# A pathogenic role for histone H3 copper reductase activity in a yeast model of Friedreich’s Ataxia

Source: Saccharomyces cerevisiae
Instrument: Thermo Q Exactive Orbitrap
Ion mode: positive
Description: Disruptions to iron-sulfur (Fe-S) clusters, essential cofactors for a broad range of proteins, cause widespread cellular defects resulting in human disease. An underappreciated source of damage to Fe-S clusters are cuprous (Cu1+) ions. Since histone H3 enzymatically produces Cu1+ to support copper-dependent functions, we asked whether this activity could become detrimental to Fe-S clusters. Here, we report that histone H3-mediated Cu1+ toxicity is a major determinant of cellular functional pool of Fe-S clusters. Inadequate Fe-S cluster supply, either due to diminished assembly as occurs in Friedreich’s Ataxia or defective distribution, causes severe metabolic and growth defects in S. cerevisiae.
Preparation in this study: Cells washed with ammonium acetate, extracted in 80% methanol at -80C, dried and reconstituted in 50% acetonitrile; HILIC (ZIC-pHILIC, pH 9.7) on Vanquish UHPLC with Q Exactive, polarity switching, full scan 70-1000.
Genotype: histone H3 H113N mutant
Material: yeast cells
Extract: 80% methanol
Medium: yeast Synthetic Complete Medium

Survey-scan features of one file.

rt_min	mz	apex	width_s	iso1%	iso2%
5.46	217.1184	1.2e6	46	-	-
5.46	219.1339	1.1e6	29	11	-
5.46	455.1804	8.6e5	20	-	-
5.46	227.6549	6.6e5	23	30	-
5.46	90.0919	5.9e5	15	-	-
5.46	234.0770	4.7e5	32	-	-
5.46	322.1872	4.6e5	18	-	-
5.46	407.2289	3.1e5	48	-	-
5.46	146.0271	2.3e5	40	-	-
5.46	204.0868	2.3e5	32	-	-
5.46	259.1765	2.2e5	15	-	-
5.46	222.0970	2.1e5	32	-	-
5.46	118.0501	1.8e5	23	-	-
5.46	442.2294	1.6e5	23	-	-
5.46	423.1831	1.4e5	29	-	-
5.46	412.2188	1.4e5	34	-	-
5.46	312.1665	1.3e5	20	-	-
5.46	216.0690	1.3e5	18	-	-
5.46	283.0725	1.2e5	71	-	-
5.46	194.1024	1.2e5	12	-	-
5.46	282.9961	1.2e5	35	-	-
5.46	185.0923	1.1e5	34	-	-
5.46	134.0981	1.1e5	18	-	-
5.46	509.1604	1.0e5	12	-	-
5.46	254.1808	9.5e4	12	-	-
5.46	215.1028	9.5e4	23	-	-
5.46	187.1266	8.6e4	29	-	-
5.46	113.0479	7.2e4	18	-	-
5.51	184.0718	9.6e5	26	-	-
5.51	166.1075	6.1e5	12	-	-
5.51	266.0747	6.1e5	18	-	-
5.51	111.0557	4.8e5	49	-	-
5.51	264.1051	4.4e5	23	-	-
5.51	432.1725	4.2e5	20	18	-
5.51	249.1081	4.1e5	32	-	-
5.51	174.0763	4.0e5	34	-	-
5.51	351.1850	3.9e5	18	-	-
5.51	208.0639	3.8e5	29	-	-
5.51	221.0960	3.5e5	18	-	-
5.51	88.0763	3.4e5	26	-	-
5.51	167.0929	2.7e5	71	-	-
5.51	193.1185	2.4e5	12	-	-
5.51	177.0694	2.2e5	34	-	-
5.51	144.9822	2.2e5	40	-	-
5.51	245.0900	2.1e5	20	-	-
5.51	123.0783	1.7e5	54	-	-
5.51	528.9784	1.6e5	40	-	-
5.51	239.1390	1.6e5	43	-	-
5.51	250.6362	1.6e5	34	-	-
5.51	175.0465	1.5e5	23	-	-
5.51	227.0429	1.4e5	51	-	-
5.51	477.1627	1.4e5	12	-	-
5.51	189.0182	1.3e5	35	-	-
5.51	243.9917	1.3e5	15	-	-
5.51	258.1450	1.1e5	23	-	-
5.51	383.2173	1.1e5	46	-	-
5.51	368.2010	1.0e5	26	-	-
5.51	246.0796	1.0e5	12	-	-
5.51	236.6476	1.0e5	26	-	-
5.51	257.1497	9.7e4	29	-	-
5.51	304.1435	9.5e4	18	-	-
5.51	285.6097	8.7e4	31	-	-
5.56	319.1400	9.8e5	23	17	-
5.56	113.1077	9.5e5	12	-	-
5.56	260.1606	5.1e5	26	-	-
5.56	155.0451	4.2e5	32	-	-
5.56	294.1811	3.7e5	20	23	-
5.56	148.0970	3.5e5	29	-	-
5.56	322.1608	3.4e5	20	-	-
5.56	237.0870	2.7e5	29	-	-
5.56	176.1033	1.9e5	23	-	-
5.56	175.0832	1.9e5	23	-	-
5.56	175.1158	1.6e5	17	-	-
5.56	250.0510	1.5e5	32	-	-
5.56	152.0820	1.5e5	11	-	-
5.56	169.0972	1.5e5	43	-	-
5.56	234.6501	1.4e5	29	-	-
5.56	503.2823	1.3e5	15	-	-
5.56	293.1065	1.3e5	15	-	-
5.56	328.1519	1.0e5	29	-	-
5.56	146.1652	9.7e4	37	-	-
5.61	118.0992	7.9e5	23	-	-
5.61	164.0919	7.0e5	26	-	-
5.61	419.1771	5.9e5	17	-	-
5.61	110.0718	4.9e5	15	-	-
5.61	175.0716	4.3e5	23	-	-
5.61	199.0847	2.7e5	17	-	-
5.61	198.0571	2.6e5	15	-	-
5.61	174.1126	2.6e5	23	-	-
5.61	279.0912	2.3e5	32	-	-
5.61	688.1559	2.3e5	11	-	-
5.61	175.0807	2.0e5	20	-	-
5.61	212.0614	1.7e5	125	-	-
5.61	202.1803	1.5e5	49	-	-
5.61	243.0911	1.5e5	11	-	-
5.61	317.1817	1.4e5	26	-	-
5.61	283.0685	1.3e5	43	-	-
5.61	276.1377	9.1e4	23	-	-
5.61	138.0662	7.4e4	20	-	-
5.65	218.1024	9.7e5	26	11	-
